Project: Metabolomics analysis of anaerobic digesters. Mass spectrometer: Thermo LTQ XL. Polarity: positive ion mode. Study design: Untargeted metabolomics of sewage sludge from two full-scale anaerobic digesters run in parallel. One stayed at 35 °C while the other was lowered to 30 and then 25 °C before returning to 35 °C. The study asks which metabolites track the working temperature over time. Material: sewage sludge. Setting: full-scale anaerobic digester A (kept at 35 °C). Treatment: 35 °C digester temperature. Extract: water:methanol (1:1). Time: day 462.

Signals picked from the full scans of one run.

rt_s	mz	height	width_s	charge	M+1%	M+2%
402	273.262	1.1e4	13	-	-	-
402	306.081	8.5e3	12	-	-	-
402	585.425	8.2e3	11	2	80	-
403	286.118	1.3e4	10	-	-	-
403	312.362	1.3e4	6	-	-	-
403	556.406	8.4e3	7	-	-	-
404	112.624	7.8e3	25	-	-	-
405	101.071	4.1e5	10	-	-	-
405	246.242	1.3e5	15	1	14	-
405	274.296	2.2e4	9	-	-	-
405	274.230	9.4e3	10	-	-	-
405	357.355	8.7e3	13	-	-	-
406	322.054	2.6e4	26	-	-	-
406	518.316	1.5e4	9	-	-	-
406	316.321	1.1e4	18	-	-	-
407	284.331	2.6e4	8	1	23	-
407	318.308	1.1e4	4	-	-	-
407	330.336	3.0e4	31	-	-	-
407	391.284	8.2e3	11	-	-	-
408	60.044	3.5e5	6	-	-	-
408	79.989	2.5e5	23	-	-	-
408	165.109	3.0e4	11	-	-	-
408	81.044	1.0e4	22	-	-	-
409	306.263	1.3e4	22	-	-	-
410	362.326	4.8e4	13	-	-	-
410	325.227	1.9e4	8	-	-	-
410	276.277	1.5e4	7	-	-	-
410	260.222	1.1e4	14	-	-	-
410	83.060	1.0e4	17	-	-	-
411	64.015	1.3e5	18	-	-	-
411	287.116	5.5e4	22	-	-	-
411	320.294	1.9e4	12	-	-	-
411	482.404	1.2e4	15	-	-	-
411	476.306	8.0e3	12	-	-	-
412	60.044	3.4e5	6	-	-	-
412	313.154	1.2e4	10	-	-	-
414	328.321	2.8e4	26	-	-	-
414	275.284	8.2e3	9	-	-	-
415	228.268	4.4e4	8	1	16	-
415	214.253	3.9e4	10	-	-	-
415	372.347	3.9e4	24	1	27	-
415	393.246	1.0e4	9	-	-	-
415	331.340	9.1e3	20	-	-	-
415	314.268	8.5e3	11	-	-	-
416	564.357	4.1e4	16	1	33	-
416	536.326	1.4e4	21	-	-	-
416	455.348	1.0e4	13	-	-	-
416	218.211	8.2e4	14	1	14	-
416	585.287	2.4e4	11	-	-	-
416	356.352	2.1e4	15	-	-	-
416	111.066	1.0e4	6	-	-	-
416	288.289	8.4e3	6	-	-	-
417	60.044	3.4e5	7	-	-	-
417	79.989	2.6e5	10	-	-	-
417	260.258	1.8e4	9	-	-	-
417	370.331	1.3e4	26	-	-	-
417	267.171	1.1e4	15	-	-	-
417	326.066	9.3e3	14	-	-	-
417	96.921	8.7e3	19	-	-	-
418	140.001	2.4e4	21	-	-	-
418	247.209	2.0e4	18	-	-	-
419	274.267	3.5e4	5	-	-	-
419	398.002	8.2e3	21	-	-	-
420	200.237	1.1e5	10	1	11	-
420	230.241	2.1e4	5	-	-	-
420	262.201	1.1e4	31	-	-	-
420	114.892	8.2e3	11	-	-	-
421	186.221	1.9e5	6	1	6	-
421	246.206	1.2e5	27	-	-	-
422	165.109	5.4e4	14	-	-	-
422	287.116	5.4e4	7	-	-	-
422	258.279	4.5e4	14	-	-	-
422	164.106	1.9e4	7	-	-	-
423	104.992	1.1e4	12	-	-	-
425	60.044	3.8e5	8	-	-	-
425	230.242	3.7e4	7	-	-	-
425	230.251	3.3e4	13	-	-	-
425	230.253	2.9e4	13	-	-	-
425	334.295	4.6e4	9	-	-	-
425	302.268	2.3e4	6	-	-	-
425	164.106	2.3e4	13	-	-	-
425	230.239	1.7e4	5	-	-	-
425	268.102	1.4e4	16	-	-	-
425	321.151	1.3e4	12	-	-	-
425	562.342	1.3e4	12	-	-	-
426	112.895	2.0e4	17	-	-	-
427	288.253	1.3e5	22	-	-	-
428	230.243	2.4e4	7	-	-	-
428	81.987	1.9e4	28	-	-	-
428	337.126	1.5e4	23	-	-	-
428	96.921	8.9e3	6	-	-	-
429	608.383	4.8e4	13	-	-	-
429	198.185	3.9e4	71	-	-	-
429	286.118	1.4e4	11	-	-	-
429	682.518	8.5e3	7	-	-	-
430	629.313	2.5e4	17	-	-	-
430	316.196	1.4e4	20	-	-	-
430	59.059	1.4e4	17	-	-	-
430	739.570	1.2e4	13	-	-	-
430	286.107	9.9e3	5	-	-	-
430	232.190	8.6e3	12	-	-	-
431	207.158	9.4e3	17	-	-	-
432	289.256	2.0e4	23	-	-	-
432	59.061	1.5e4	9	-	-	-
432	202.216	1.3e4	14	-	-	-
432	435.250	1.0e4	38	-	-	-
432	104.992	9.1e3	15	-	-	-
432	653.414	8.1e3	10	-	-	-
433	286.273	8.0e4	7	1	16	-
433	165.109	6.5e4	5	1	10	-
433	360.737	1.9e4	7	-	-	-
433	59.059	1.9e4	25	-	-	-
433	274.237	1.4e4	43	-	-	-
433	609.387	1.3e4	21	-	-	-
433	298.185	5.1e4	25	-	-	-
433	199.180	9.6e3	32	-	-	-
434	346.331	2.1e4	8	-	-	-
434	164.115	7.9e3	7	-	-	-
435	60.044	3.8e5	5	-	-	-
435	79.989	3.3e5	27	-	-	-
435	130.158	2.9e5	15	1	6	-
435	123.091	2.2e5	33	-	-	-
435	297.126	9.9e3	10	-	-	-
435	606.367	8.5e3	20	-	-	-
436	228.232	1.2e4	8	-	-	-
437	287.116	8.3e4	18	1	15	-
437	319.115	6.9e4	22	1	19	-
437	171.149	6.0e4	235	-	-	-
437	482.404	1.2e4	23	-	-	-
438	165.109	7.2e4	13	-	-	-
438	74.096	4.9e4	8	-	-	-
439	754.438	2.0e4	27	-	-	-
439	739.572	1.7e4	27	-	-	-
439	463.301	1.4e4	11	-	-	-
440	698.483	2.2e4	11	-	-	-
440	364.091	1.2e4	7	-	-	-
441	673.340	2.1e4	10	-	-	-
441	83.060	1.5e4	23	-	-	-
441	280.173	1.3e4	25	-	-	-
441	340.259	1.4e5	10	2	32	-
441	652.411	3.5e4	11	1	50	-
442	268.097	2.3e4	15	-	-	-
443	399.357	1.8e4	14	-	-	-
443	701.516	1.6e4	13	-	-	-
443	679.540	1.3e4	7	-	-	-
443	262.201	1.3e4	29	-	-	-
444	361.229	5.0e4	19	2	50	-
444	265.154	3.0e4	10	-	-	-
444	698.487	2.7e4	7	-	-	-
444	458.349	2.6e4	8	-	-	-
444	701.469	1.3e4	9	-	-	-
444	66.149	1.2e4	43	-	-	-
445	360.236	1.5e5	24	-	-	-
445	755.431	1.8e4	19	-	-	-
445	720.467	1.3e4	23	-	-	-
445	326.067	1.2e4	10	-	-	-
445	194.660	1.0e4	15	-	-	-
446	359.239	2.7e4	18	-	-	-
446	360.738	2.7e4	9	-	-	-
446	546.399	2.2e4	28	-	-	-
446	359.243	1.9e4	21	-	-	-
446	378.238	1.5e4	9	-	-	-
447	753.435	4.4e4	28	-	-	-
447	358.270	2.8e4	12	-	-	-
447	698.986	2.7e4	9	-	-	-
447	478.408	8.2e3	4	-	-	-
448	737.564	1.5e5	41	-	-	-
448	624.379	1.5e4	5	-	-	-
448	780.454	1.5e4	8	-	-	-
448	250.179	9.4e3	9	-	-	-
450	359.222	1.9e4	24	-	-	-
450	398.002	1.6e4	30	-	-	-
450	105.042	1.1e4	6	-	-	-
451	279.170	7.2e4	23	-	-	-
451	738.569	6.6e4	39	-	-	-
451	197.164	1.5e4	12	-	-	-
452	696.437	2.5e4	16	1	48	-
452	124.086	1.6e4	11	-	-	-
452	260.221	1.1e4	24	-	-	-
453	64.015	1.9e5	37	-	-	-
453	199.180	1.1e4	20	-	-	-
453	96.921	8.0e3	8	-	-	-
454	155.154	3.9e4	19	-	-	-
454	268.097	2.7e4	13	-	-	-
454	717.366	1.6e4	9	-	-	-
454	164.103	1.6e4	13	-	-	-
454	391.284	1.1e4	21	-	-	-
454	397.294	8.3e3	7	-	-	-
455	286.118	2.3e4	6	-	-	-
455	463.302	1.8e4	31	-	-	-
456	196.952	1.1e4	12	-	-	-
456	81.044	9.9e3	14	-	-	-
456	289.112	8.6e3	5	-	-	-
456	122.096	2.0e4	4	-	-	-
456	318.181	1.6e4	9	-	-	-
456	289.096	1.4e4	4	-	-	-
456	83.060	9.1e3	20	-	-	-
456	171.068	8.4e3	7	-	-	-
457	60.044	4.0e5	14	-	-	-
457	64.015	1.9e5	5	-	-	-
457	114.091	1.6e4	11	-	-	-
457	112.895	1.4e4	6	-	-	-
457	566.461	1.4e4	7	-	-	-
457	482.404	1.0e4	18	-	-	-
457	281.116	9.6e3	20	-	-	-
458	306.263	1.2e4	55	-	-	-
459	246.206	1.4e5	36	1	15	-
460	161.107	8.0e4	6	-	-	-
460	144.080	4.5e4	6	-	-	-
460	146.093	1.4e4	24	-	-	-
460	362.210	8.2e3	12	-	-	-
460	668.407	8.1e3	12	-	-	-
461	286.119	2.2e4	12	-	-	-
461	459.350	1.1e4	25	-	-	-
462	64.015	2.4e5	10	-	-	-
462	165.109	1.1e5	9	-	-	-
462	164.106	5.2e4	5	-	-	-
462	344.254	3.0e4	22	-	-	-
462	101.069	2.4e4	8	-	-	-
462	286.106	1.8e4	30	-	-	-
462	81.987	1.7e4	16	-	-	-
462	286.108	1.2e4	15	-	-	-
462	111.091	1.2e4	18	-	-	-
462	330.336	1.1e4	21	-	-	-
462	146.094	1.0e4	7	-	-	-
462	382.028	1.0e4	14	-	-	-
462	122.096	9.9e3	13	-	-	-
462	123.093	8.6e3	6	-	-	-
462	82.970	7.6e3	17	-	-	-
463	370.179	2.2e4	5	-	-	-
463	69.044	8.5e3	54	-	-	-
463	225.134	8.2e3	20	-	-	-
464	389.713	1.9e4	10	-	-	-
464	740.463	1.7e4	13	-	-	-
464	207.159	1.0e4	36	-	-	-
464	289.113	8.9e3	14	-	-	-
464	158.012	1.4e4	26	-	-	-
464	260.222	9.5e3	17	-	-	-
464	247.144	7.9e3	6	-	-	-
465	379.248	2.7e4	12	-	-	-
465	105.042	8.6e3	39	-	-	-
466	112.895	2.0e4	13	-	-	-
466	356.352	1.5e4	17	-	-	-
466	232.190	1.1e4	13	-	-	-
467	120.966	1.4e4	13	-	-	-
467	346.738	9.5e3	11	-	-	-
469	60.044	4.1e5	11	-	-	-
469	412.228	7.8e3	6	-	-	-
469	328.321	7.6e3	10	-	-	-
470	165.109	1.4e5	6	-	-	-
470	59.061	1.8e4	5	-	-	-
470	338.752	1.1e4	5	-	-	-
470	204.141	9.6e3	23	-	-	-
470	482.404	8.1e3	9	-	-	-
471	166.106	7.9e4	19	-	-	-
471	160.107	1.0e4	7	-	-	-
472	60.044	4.0e5	15	-	-	-
472	192.141	3.1e4	28	-	-	-
472	268.097	2.3e4	12	-	-	-
472	81.988	2.3e4	11	-	-	-
472	503.376	9.0e3	8	-	-	-
472	784.490	8.0e3	12	-	-	-
473	79.989	4.1e5	13	-	-	-
473	368.752	2.3e4	7	-	-	-
473	411.726	1.6e4	8	-	-	-
473	123.088	1.1e4	27	-	-	-
473	146.094	1.1e4	8	-	-	-
473	358.287	1.4e4	5	2	67	-
473	392.747	8.4e3	10	-	-	-
473	378.321	7.9e3	14	-	-	-
474	401.261	3.9e4	11	2	38	-
474	263.142	3.7e4	22	-	-	-
474	360.765	1.2e4	6	-	-	-
476	287.116	9.4e4	38	-	-	-
476	295.165	2.4e4	24	-	-	-
476	178.122	2.1e4	10	-	-	-
476	180.138	1.4e4	4	-	-	-
476	164.121	9.1e3	22	-	-	-
477	164.113	6.0e4	11	-	-	-
477	164.106	4.7e4	7	-	-	-
478	423.274	3.6e4	16	2	62	-
478	390.765	2.6e4	9	2	51	-
478	380.300	2.5e4	5	-	-	-
478	330.336	1.0e4	22	-	-	-
478	164.098	9.6e3	14	-	-	-
478	164.079	9.2e3	18	-	-	-
479	472.316	8.3e4	10	-	-	-
479	267.133	1.6e4	12	-	-	-
479	475.325	1.2e4	12	-	-	-
479	166.113	1.2e4	14	-	-	-
480	96.921	8.8e3	41	-	-	-
480	387.246	8.7e3	11	-	-	-
481	453.342	1.2e5	7	2	46	-
481	192.141	2.7e4	11	-	-	-
481	121.064	1.9e4	5	-	-	-
481	483.311	1.6e4	17	2	42	-
481	111.091	1.4e4	15	-	-	-
481	464.334	1.3e4	12	-	-	-
481	411.321	1.0e4	42	-	-	-
481	81.044	9.9e3	40	-	-	-
481	164.099	9.3e3	15	-	-	-
482	138.091	7.1e4	6	-	-	-
482	472.818	4.5e4	10	2	38	-
482	402.313	2.2e4	6	2	35	-
482	500.380	1.5e4	14	-	-	-
482	164.118	9.6e3	12	-	-	-
482	164.140	8.1e3	32	-	-	-
482	412.778	2.4e4	6	2	43	-
482	121.065	2.3e4	5	-	-	-
482	433.739	1.9e4	19	-	-	-
482	200.139	7.6e3	7	-	-	-
483	287.116	1.1e5	12	-	-	-
484	164.107	5.6e4	14	-	-	-
484	101.069	2.3e4	8	-	-	-
484	109.076	2.0e4	19	-	-	-
484	286.122	1.4e4	18	-	-	-
484	366.202	1.3e4	24	-	-	-
484	146.980	1.0e4	51	-	-	-
485	309.180	8.4e3	9	-	-	-
487	202.180	4.2e4	13	-	-	-
487	424.326	2.4e4	7	2	50	-
487	123.094	1.5e4	6	-	-	-
487	281.149	1.3e4	8	-	-	-
488	434.791	3.3e4	5	2	41	-
488	316.223	2.1e4	9	-	-	-
488	81.987	2.1e4	20	-	-	-
488	330.238	2.0e4	13	-	-	-
488	445.791	9.6e3	14	-	-	-
488	273.030	8.1e3	13	-	-	-
488	459.350	7.9e3	16	-	-	-
489	166.106	9.8e4	40	-	-	-
489	107.055	1.2e4	6	-	-	-
490	445.287	4.2e4	9	2	63	-
490	249.126	2.0e4	9	-	-	-
490	455.752	2.0e4	16	2	60	-
490	409.258	1.7e4	14	2	40	-
490	702.499	1.1e4	14	-	-	-
490	503.376	9.8e3	13	-	-	-
490	100.112	9.5e3	14	-	-	-
491	192.141	3.8e4	13	-	-	-
491	419.723	8.1e3	30	-	-	-
491	297.991	7.7e3	6	-	-	-
491	237.123	3.1e4	9	-	-	-
491	456.804	2.9e4	7	-	-	-
491	326.067	1.1e4	27	-	-	-
492	60.044	3.5e5	10	-	-	-
492	165.109	1.6e5	22	1	8	-
492	446.339	2.0e4	12	2	58	-
494	414.321	1.8e4	36	-	-	-
495	164.103	2.1e4	4	-	-	-
495	477.765	2.0e4	12	2	51	-
495	325.072	1.6e4	72	-	-	-
495	164.097	1.0e4	15	-	-	-
495	83.060	9.2e3	22	-	-	-
495	243.287	8.2e3	15	-	-	-
496	468.354	1.4e4	12	-	-	-
496	441.737	1.3e4	6	-	-	-
496	281.189	8.3e3	10	-	-	-
497	467.300	3.3e4	10	2	54	-
497	346.233	1.7e4	15	-	-	-
497	95.060	1.3e4	12	-	-	-
497	146.094	1.1e4	17	-	-	-
498	333.042	1.1e5	31	-	-	-
498	431.272	1.9e4	16	-	-	-
499	231.170	3.0e5	17	-	-	-
499	489.313	3.9e4	14	-	-	-
499	478.816	1.8e4	10	2	67	-
499	126.127	1.1e4	4	-	-	-
499	391.284	9.6e3	11	-	-	-
499	463.750	9.2e3	15	-	-	-
499	468.855	8.5e3	10	-	-	-
500	165.109	1.7e5	11	1	6	-
500	419.276	1.5e4	99	-	-	-
500	328.321	9.8e3	8	-	-	-
500	98.975	9.4e3	11	-	-	-
500	242.087	7.8e3	11	-	-	-
500	73.076	7.6e3	6	-	-	-
500	150.094	7.6e3	22	-	-	-
500	79.989	3.8e5	5	-	-	-
501	165.113	2.8e5	51	1	3	-
501	350.068	6.0e4	31	-	-	-
501	332.218	3.0e4	16	-	-	-
501	500.829	2.1e4	5	2	62	-
501	178.125	2.1e4	19	-	-	-
501	164.104	2.0e4	22	-	-	-
501	453.285	1.8e4	15	-	-	-
501	490.365	1.7e4	13	2	81	-
501	289.113	1.1e4	20	-	-	-
501	267.133	1.1e4	19	-	-	-
501	431.773	9.3e3	10	-	-	-
501	200.139	8.4e3	11	-	-	-
502	232.173	2.3e4	17	-	-	-
502	489.815	1.7e4	16	-	-	-
502	685.485	1.5e4	8	-	-	-
502	335.038	1.4e4	13	-	-	-
502	263.178	1.1e4	11	-	-	-
502	334.045	1.1e4	19	-	-	-
502	649.414	1.1e4	5	-	-	-
503	114.091	1.2e4	13	-	-	-
504	287.116	1.1e5	20	-	-	-
